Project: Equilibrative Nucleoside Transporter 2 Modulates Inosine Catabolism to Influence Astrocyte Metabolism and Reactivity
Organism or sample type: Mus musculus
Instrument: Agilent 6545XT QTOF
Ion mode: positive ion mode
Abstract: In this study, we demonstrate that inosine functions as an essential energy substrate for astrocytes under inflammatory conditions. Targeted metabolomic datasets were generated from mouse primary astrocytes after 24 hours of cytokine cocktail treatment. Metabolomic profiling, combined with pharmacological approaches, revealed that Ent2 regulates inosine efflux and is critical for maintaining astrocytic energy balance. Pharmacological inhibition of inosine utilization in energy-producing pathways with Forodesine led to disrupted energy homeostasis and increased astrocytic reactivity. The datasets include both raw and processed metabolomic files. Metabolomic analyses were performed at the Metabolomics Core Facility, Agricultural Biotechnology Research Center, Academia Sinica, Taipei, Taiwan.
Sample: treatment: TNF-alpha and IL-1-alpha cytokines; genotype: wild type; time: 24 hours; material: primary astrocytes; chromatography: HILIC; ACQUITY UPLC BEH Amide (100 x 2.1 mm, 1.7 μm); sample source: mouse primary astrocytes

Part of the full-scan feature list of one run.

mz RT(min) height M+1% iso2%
240.077 2.36 1.7e3 - -
262.086 2.37 6.1e4 6 2
244.075 2.37 4.3e4 - -
130.050 2.37 2.1e4 5 -
245.060 2.37 1.8e4 - -
84.045 2.37 1.1e4 4 -
117.065 2.37 4.4e3 - -
185.038 2.37 2.6e3 - -
58.065 2.37 2.1e3 - -
246.067 2.37 2.0e3 - -
170.026 2.37 1.9e3 - -
204.116 2.38 1.5e3 - -
83.060 2.38 1.5e3 - -
112.051 2.39 9.3e3 - -
116.107 2.39 4.0e3 - -
242.099 2.39 2.2e3 - -
220.118 2.40 5.2e3 9 9
187.108 2.40 1.7e3 - -
81.045 2.41 2.1e3 - -
98.975 2.41 1.6e3 - -
139.097 2.42 3.6e3 - -
500.137 2.43 7.3e3 19 9
112.112 2.44 4.6e3 10 -
189.033 2.44 3.4e3 - -
146.165 2.45 1.0e4 8 -
335.105 2.45 2.8e3 - -
282.119 2.45 2.6e3 17 -
150.077 2.45 2.0e3 - -
128.953 2.45 1.6e3 - -
187.071 2.47 5.5e3 - -
129.139 2.48 1.2e4 7 -
122.081 2.49 3.8e3 - -
86.096 2.50 4.6e4 4 -
84.081 2.50 2.8e4 - -
216.042 2.51 9.6e4 5 20
170.037 2.51 8.3e4 5 24
199.016 2.51 2.5e4 6 21
157.005 2.51 1.2e4 5 27
342.123 2.51 1.1e4 11 -
135.068 2.51 5.5e3 - -
132.102 2.51 5.2e3 9 -
141.138 2.51 4.3e3 14 -
260.006 2.51 3.1e3 - -
181.005 2.51 2.9e3 - -
153.010 2.51 2.8e3 - -
134.060 2.51 2.3e3 - -
129.010 2.51 1.6e3 - -
127.123 2.52 4.0e3 - -
204.044 2.52 2.4e3 - -
97.065 2.52 2.0e3 - -
215.223 2.53 2.9e4 - -
203.223 2.53 7.8e3 - -
228.226 2.53 1.9e3 - -
101.017 2.53 1.5e3 - -
75.986 2.54 1.9e4 - -
86.060 2.54 4.4e3 - -
198.087 2.54 2.8e3 - -
138.066 2.54 2.2e3 - -
133.031 2.54 2.1e3 - -
56.049 2.54 1.6e3 - -
104.053 2.54 1.5e3 - -
171.077 2.54 4.5e3 - -
158.118 2.54 3.7e3 11 -
115.123 2.54 2.2e3 - -
93.012 2.55 3.0e5 1 2
336.068 2.55 9.1e4 8 4
75.001 2.55 2.0e4 - -
203.048 2.55 1.1e4 - -
330.059 2.55 9.2e3 9 -
89.108 2.55 6.9e3 - -
305.025 2.55 4.6e3 10 7
374.023 2.55 2.5e3 - -
97.076 2.55 1.8e3 - -
300.100 2.55 1.5e3 - -
227.223 2.56 1.9e4 - -
158.165 2.56 1.5e4 9 -
358.049 2.56 1.3e4 9 6
221.059 2.56 7.2e3 7 -
98.096 2.56 4.9e3 - -
227.186 2.56 3.6e3 - -
428.071 2.56 3.3e3 15 15
116.016 2.56 2.6e3 - -
394.121 2.56 1.5e3 - -
218.139 2.57 6.7e4 6 1
159.065 2.57 1.6e3 - -
59.060 2.57 1.5e3 - -
139.051 2.58 1.2e4 7 -
121.040 2.58 2.2e3 - -
85.028 2.59 6.0e3 6 -
95.060 2.59 1.9e3 - -
239.106 2.59 5.0e4 5 2
141.065 2.59 6.8e3 6 -
261.088 2.59 5.2e3 - -
277.061 2.59 2.4e3 - -
201.087 2.59 1.8e3 - -
130.050 2.59 1.6e3 - -
219.043 2.60 1.8e3 - -
144.102 2.61 2.0e3 - -
75.055 2.62 1.7e3 - -
123.081 2.63 1.7e3 - -
186.087 2.64 2.9e3 - -
104.071 2.65 1.9e3 - -
118.087 2.68 9.6e5 4 -
111.091 2.68 4.7e3 - -
260.069 2.68 4.3e3 - -
200.095 2.68 4.1e3 - -
116.016 2.69 1.6e3 - -
204.116 2.69 5.1e4 6 3
187.090 2.69 1.3e4 8 4
156.048 2.69 9.4e3 8 -
173.074 2.69 8.9e3 7 -
170.129 2.69 7.1e3 7 -
89.042 2.69 4.7e3 - -
114.037 2.69 2.5e3 - -
273.174 2.74 1.6e4 11 4
90.091 2.74 4.4e3 - -
224.128 2.74 4.1e3 - -
251.036 2.75 2.9e3 - -
84.045 2.75 2.8e3 - -
523.046 2.75 2.2e3 16 19
773.075 2.75 1.9e3 17 27
130.050 2.76 6.3e3 - -
136.075 2.76 3.7e3 9 -
211.069 2.76 2.7e3 - -
165.054 2.76 2.3e3 18 -
216.171 2.77 2.1e3 - -
182.081 2.77 1.9e3 - -
398.032 2.77 1.5e3 - -
129.102 2.79 3.7e3 - -
74.096 2.79 3.5e3 - -
103.086 2.79 2.0e3 - -
92.027 2.79 1.7e3 - -
174.160 2.79 1.5e3 - -
276.137 2.80 2.6e3 15 -
262.164 2.81 9.2e3 14 -
99.092 2.81 3.4e3 - -
155.118 2.82 6.3e4 6 -
172.145 2.82 3.5e4 5 -
72.081 2.82 8.2e3 9 -
127.086 2.82 4.4e3 - -
138.055 2.83 3.9e3 - -
215.223 2.84 2.0e4 8 -
146.165 2.84 8.6e3 9 -
169.985 2.84 4.6e3 - -
129.139 2.84 8.1e3 8 -
203.223 2.84 4.1e3 - -
112.112 2.84 3.1e3 - -
229.155 2.84 2.9e3 - -
241.154 2.84 2.4e3 - -
204.123 2.85 5.4e4 6 -
170.129 2.85 1.1e4 - -
85.028 2.85 6.9e3 - -
59.060 2.85 2.9e3 - -
104.108 2.89 7.8e6 5 -
332.221 2.89 6.9e3 - -
88.076 2.89 3.9e3 - -
243.183 2.89 3.8e3 - -
60.081 2.89 6.7e3 - -
148.114 2.93 1.3e4 - -
147.118 2.94 2.6e3 - -
136.075 2.95 1.6e3 - -
204.123 2.97 7.3e4 6 1
85.028 2.97 8.6e3 - -
118.086 2.99 5.1e3 8 -
203.223 2.99 1.5e4 - -
227.187 2.99 6.0e3 11 -
239.106 3.01 6.2e3 8 -
261.088 3.02 2.1e3 - -
148.004 3.04 6.2e3 - -
126.022 3.05 1.4e5 1 2
251.036 3.05 8.5e3 6 8
773.075 3.05 5.0e3 16 21
108.012 3.05 4.0e3 - -
523.046 3.05 3.3e3 14 15
501.065 3.05 3.2e3 11 17
626.079 3.05 1.9e3 - -
398.031 3.05 1.8e3 - -
186.160 3.09 2.3e3 - -
120.102 3.09 2.3e3 - -
200.175 3.10 1.1e4 11 5
157.134 3.10 7.2e3 8 -
114.092 3.10 4.3e3 7 -
169.985 3.10 4.1e3 - -
143.117 3.11 3.3e3 - -
138.091 3.12 2.5e3 - -
92.050 3.12 2.2e3 - -
137.071 3.13 1.6e5 5 -
82.998 3.13 2.3e3 - -
124.025 3.13 2.0e3 - -
94.065 3.13 5.2e3 - -
70.065 3.14 4.3e3 9 -
139.123 3.15 2.6e3 13 -
98.975 3.16 1.3e4 - -
130.142 3.16 1.8e3 - -
112.112 3.17 1.0e4 - -
115.123 3.17 3.5e3 - -
228.226 3.18 2.5e3 - -
147.169 3.18 1.8e3 - -
172.144 3.18 1.0e4 9 -
155.117 3.18 9.5e3 9 -
130.050 3.18 6.4e3 5 -
72.081 3.19 1.1e4 - -
84.045 3.19 2.4e3 - -
211.068 3.19 1.5e3 - -
98.096 3.20 7.3e3 - -
194.102 3.20 1.6e3 - -
113.071 3.20 1.5e3 - -
111.091 3.21 3.3e3 - -
128.953 3.21 1.9e3 - -
89.108 3.22 1.1e4 - -
290.128 3.22 9.0e3 10 5
227.223 3.23 2.4e4 - -
176.092 3.23 4.5e3 10 -
85.085 3.23 2.0e3 - -
97.076 3.23 1.5e3 - -
81.045 3.24 2.4e3 - -
86.060 3.24 1.5e3 - -
116.071 3.26 9.6e4 4 -
84.081 3.27 5.2e4 - -
158.165 3.27 2.3e4 9 -
257.197 3.27 8.2e3 13 -
127.123 3.27 7.8e3 - -
141.138 3.27 6.5e3 - -
144.927 3.27 1.5e3 - -
215.223 3.28 6.5e4 6 -
146.165 3.28 3.1e4 - -
129.139 3.28 2.9e4 - -
224.128 3.28 5.9e3 9 -
160.901 3.28 3.4e3 - -
124.087 3.28 1.5e3 - -
314.787 3.30 4.1e3 - -
370.753 3.30 2.4e3 - -
412.764 3.31 1.7e3 - -
176.875 3.32 1.3e5 0 15
94.930 3.32 1.8e4 - -
96.928 3.32 2.1e3 - -
526.771 3.32 1.9e3 - -
608.716 3.32 1.7e3 - -
330.818 3.32 1.6e3 - -
290.883 3.33 3.0e3 - -
192.907 3.33 1.6e3 - -
568.782 3.33 6.6e3 7 38
372.829 3.33 5.4e3 - -
470.805 3.33 3.6e3 - -
486.836 3.33 1.6e3 - -
666.759 3.34 7.4e3 9 51
764.735 3.34 5.5e3 16 73
960.689 3.35 3.7e3 29 99
862.711 3.35 2.9e3 32 88
136.940 3.36 1.6e5 1 9
1060.661 3.36 2.0e3 21 30
1158.640 3.36 1.8e3 25 37
336.890 3.36 1.6e3 - -
1156.642 3.36 1.6e3 38 -
234.917 3.37 1.2e5 2 13
724.801 3.37 1.2e4 8 50
332.895 3.38 1.4e5 3 20
630.820 3.38 3.3e3 14 -
626.825 3.38 7.3e4 7 40
532.844 3.38 2.2e3 - -
528.848 3.39 6.4e4 5 30
430.870 3.39 1.1e4 - -
822.777 3.40 8.8e3 12 56
920.753 3.42 6.1e3 13 67
1020.728 3.43 2.4e3 - -
432.868 3.43 3.2e3 - -
1018.729 3.47 2.9e3 - -
708.825 3.77 1.8e3 - -
610.850 3.78 5.8e3 10 35
514.871 3.78 1.7e3 - -
806.802 3.78 1.6e3 - -
512.873 3.78 6.5e3 - -
414.896 3.78 4.4e3 - -
692.851 3.78 1.6e3 - -
790.828 3.78 1.6e3 - -
316.919 3.79 2.2e4 4 12
218.942 3.79 1.1e4 - -
496.899 3.79 5.8e3 - -
594.875 3.79 4.7e3 - -
398.922 3.79 2.6e3 - -
220.941 3.79 1.5e3 - -
300.945 3.80 1.6e4 - -
480.924 3.80 6.0e3 - -
562.928 3.80 5.4e3 - -
578.901 3.80 3.9e3 - -
726.933 3.80 2.4e3 - -
382.948 3.80 2.1e3 - -
464.951 3.81 5.3e3 - -
546.954 3.81 5.3e3 - -
628.956 3.81 3.4e3 - -
710.959 3.81 3.2e3 - -
874.964 3.81 1.8e3 - -
956.967 3.82 1.7e3 - -
1007.022 3.84 2.7e3 19 -
761.015 3.85 9.2e3 12 -
843.017 3.85 4.8e3 18 -
925.020 3.85 4.4e3 17 -
268.998 3.86 8.2e4 3 1
515.007 3.86 1.8e4 8 -
433.004 3.86 1.7e4 7 -
679.012 3.86 1.3e4 11 -
597.010 3.86 1.1e4 9 -
858.991 3.86 2.7e3 19 -
351.000 3.86 2.6e3 - -
940.994 3.86 2.5e3 26 -
1022.996 3.86 1.5e3 23 -
104.993 3.87 3.0e4 1 -
186.995 3.87 1.7e4 3 -
448.977 3.87 1.2e4 8 6
530.980 3.87 1.2e4 9 5
694.986 3.87 6.5e3 14 5
612.983 3.87 6.4e3 12 -
776.988 3.87 5.4e3 14 -
366.974 3.87 3.2e3 - -
792.962 3.87 2.4e3 22 -
538.967 3.87 1.7e3 - -
800.949 3.87 1.6e3 - -
718.946 3.87 1.6e3 - -
284.972 3.88 3.8e4 4 4
202.969 3.88 8.2e3 4 7
464.952 3.88 5.1e3 10 13
546.954 3.88 5.1e3 11 10
120.966 3.88 4.3e3 - -
292.959 3.88 3.5e3 - -
710.960 3.88 3.1e3 - -
628.956 3.88 2.8e3 17 -
554.941 3.88 1.9e3 - -
808.935 3.88 1.5e3 - -
734.920 3.88 1.5e3 - -
300.945 3.88 1.3e4 5 10
128.953 3.88 9.1e3 - -
308.933 3.88 6.0e3 7 5
562.928 3.88 2.2e3 - -
480.925 3.88 2.1e3 - -
382.948 3.88 2.0e3 - -
570.915 3.88 2.0e3 - -
726.933 3.88 1.7e3 - -
472.939 3.88 1.6e3 - -
644.931 3.88 1.6e3 - -
136.940 3.89 2.6e4 2 11
218.942 3.89 6.7e3 - -
324.907 3.89 5.7e3 - -
488.913 3.89 1.5e3 - -
144.927 3.90 1.8e4 - -
316.919 3.90 4.3e3 - -
234.917 3.90 1.5e3 - -
340.881 3.92 1.5e3 - -
160.901 3.93 2.9e4 - -
94.930 3.93 4.1e3 - -
178.873 3.93 3.1e3 - -
162.899 3.93 2.7e3 - -
296.065 3.93 1.5e3 - -
222.987 3.94 3.6e3 - -
207.014 3.94 2.9e3 - -
176.875 3.95 1.8e4 - -
146.118 4.03 1.5e4 5 -
84.045 4.03 4.0e3 - -
87.044 4.04 2.9e3 - -
160.133 4.09 9.1e3 8 -
230.922 4.13 1.7e3 - -
258.111 4.14 1.4e6 7 1
104.107 4.14 1.7e5 3 -
553.169 4.14 7.2e4 9 3
184.073 4.14 3.0e4 4 -
537.194 4.14 1.7e4 12 -
515.212 4.14 1.4e4 11 -
166.063 4.14 6.0e3 - -
284.106 4.14 3.8e3 11 -
810.269 4.14 3.1e3 21 -
98.984 4.14 1.9e3 - -
296.067 4.15 5.6e5 6 4
280.092 4.15 1.3e5 5 1
236.993 4.15 3.2e4 4 4
86.096 4.15 2.9e4 5 -
221.018 4.15 1.8e4 4 -
125.000 4.15 1.7e4 2 -
400.039 4.16 4.0e3 16 9
362.083 4.16 3.5e3 12 -
442.086 4.17 1.9e3 20 -
538.108 4.25 4.5e3 18 -
576.063 4.25 2.0e3 18 23
369.212 4.26 4.7e3 18 -
357.212 4.27 6.2e3 16 -
85.084 4.27 1.8e3 - -
198.196 4.32 1.5e3 - -
112.112 4.42 7.3e3 - -
129.139 4.43 1.8e4 - -
423.100 4.47 8.8e4 9 4
461.055 4.47 1.7e4 11 9
445.081 4.47 4.6e3 13 -
260.069 4.47 2.1e3 - -
421.084 4.48 3.4e4 10 -
459.039 4.48 6.8e3 14 -
258.181 4.48 2.2e3 - -
443.065 4.49 1.9e3 - -
56.049 4.52 3.3e3 - -
85.028 4.52 2.9e3 - -
84.045 4.52 1.6e5 3 -
102.055 4.52 1.8e4 5 -
130.050 4.52 8.9e3 6 -
